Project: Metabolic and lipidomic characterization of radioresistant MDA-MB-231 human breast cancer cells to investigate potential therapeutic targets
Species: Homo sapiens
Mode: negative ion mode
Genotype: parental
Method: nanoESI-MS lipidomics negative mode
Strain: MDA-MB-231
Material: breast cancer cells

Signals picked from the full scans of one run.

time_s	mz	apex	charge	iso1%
110	818.7	3.3e3	-	-
110	614.3	3.2e3	-	-
110	775.6	2.6e3	-	-
110	883.7	2.5e3	-	-
110	749.6	2.4e3	-	-
110	816.5	2.1e3	-	-
110	643.8	2.1e3	-	-
110	761.1	4.8e3	-	-
110	576.3	3.8e3	-	-
110	569.3	3.0e3	-	-
110	623.9	2.9e3	1	57
110	619.2	2.3e3	-	-
110	872.5	2.1e3	-	-
110	557.0	4.6e3	-	-
110	580.5	4.1e3	-	-
110	591.0	3.5e3	-	-
110	1038.5	2.6e3	-	-
110	758.2	3.9e3	-	-
110	611.7	3.7e3	-	-
110	588.5	3.2e3	-	-
110	862.8	2.6e3	-	-
110	1042.7	2.3e3	-	-
110	836.0	3.4e3	1	40
110	810.5	3.3e3	1	48
110	888.6	3.2e3	-	-
110	776.6	2.7e3	-	-
111	578.5	4.9e3	-	-
111	757.8	3.3e3	-	-
111	834.6	3.1e3	-	-
111	783.4	2.5e3	-	-
111	552.5	2.4e3	-	-
111	640.5	2.1e3	-	-
111	789.4	5.5e3	-	-
111	595.8	4.1e3	-	-
111	888.1	3.6e3	-	-
111	1041.1	2.5e3	-	-
111	631.8	2.4e3	-	-
111	844.7	2.4e3	-	-
111	751.6	2.2e3	-	-
111	567.4	4.2e3	-	-
111	600.0	3.0e3	-	-
111	549.3	2.9e3	-	-
111	648.1	2.2e3	-	-
111	807.9	5.8e3	-	-
111	582.8	4.9e3	-	-
111	591.3	3.9e3	-	-
111	580.3	3.5e3	-	-
111	812.6	2.3e3	1	63
111	1088.6	2.1e3	-	-
111	628.2	2.1e3	1	61
111	886.6	4.7e3	-	-
111	583.6	4.0e3	-	-
111	551.2	3.9e3	-	-
111	807.2	3.9e3	-	-
111	589.4	3.7e3	-	-
111	762.2	3.3e3	-	-
111	831.7	2.9e3	-	-
111	579.7	2.2e3	-	-
111	593.6	4.9e3	-	-
111	590.1	4.7e3	-	-
111	861.6	4.6e3	-	-
111	864.7	3.6e3	-	-
111	540.1	3.3e3	-	-
111	600.2	3.2e3	-	-
111	557.4	2.7e3	-	-
111	804.5	2.2e3	-	-
111	512.3	2.1e3	-	-
111	533.7	2.1e3	-	-
111	607.5	3.2e3	-	-
111	589.7	2.9e3	-	-
111	833.8	2.7e3	-	-
111	746.4	2.6e3	-	-
111	597.9	2.6e3	-	-
111	716.6	2.4e3	-	-
111	641.4	2.3e3	-	-
112	509.1	5.4e3	-	-
112	557.2	4.1e3	-	-
112	552.4	2.9e3	-	-
112	773.6	2.5e3	-	-
112	821.6	2.4e3	1	63
112	628.3	2.1e3	-	-
112	863.7	5.4e3	-	-
112	808.2	4.7e3	-	-
112	883.6	2.7e3	1	70
112	1037.7	2.3e3	-	-
112	533.4	2.3e3	-	-
112	612.7	5.1e3	-	-
112	761.3	4.8e3	-	-
112	766.5	2.7e3	-	-
112	778.5	2.5e3	-	-
112	575.3	2.2e3	-	-
112	583.0	5.8e3	-	-
112	608.4	5.6e3	-	-
112	818.4	3.7e3	-	-
112	550.3	3.7e3	-	-
112	533.1	2.7e3	-	-
112	633.2	2.6e3	-	-
112	548.0	2.1e3	-	-
112	831.6	2.6e3	-	-
112	598.0	2.2e3	-	-
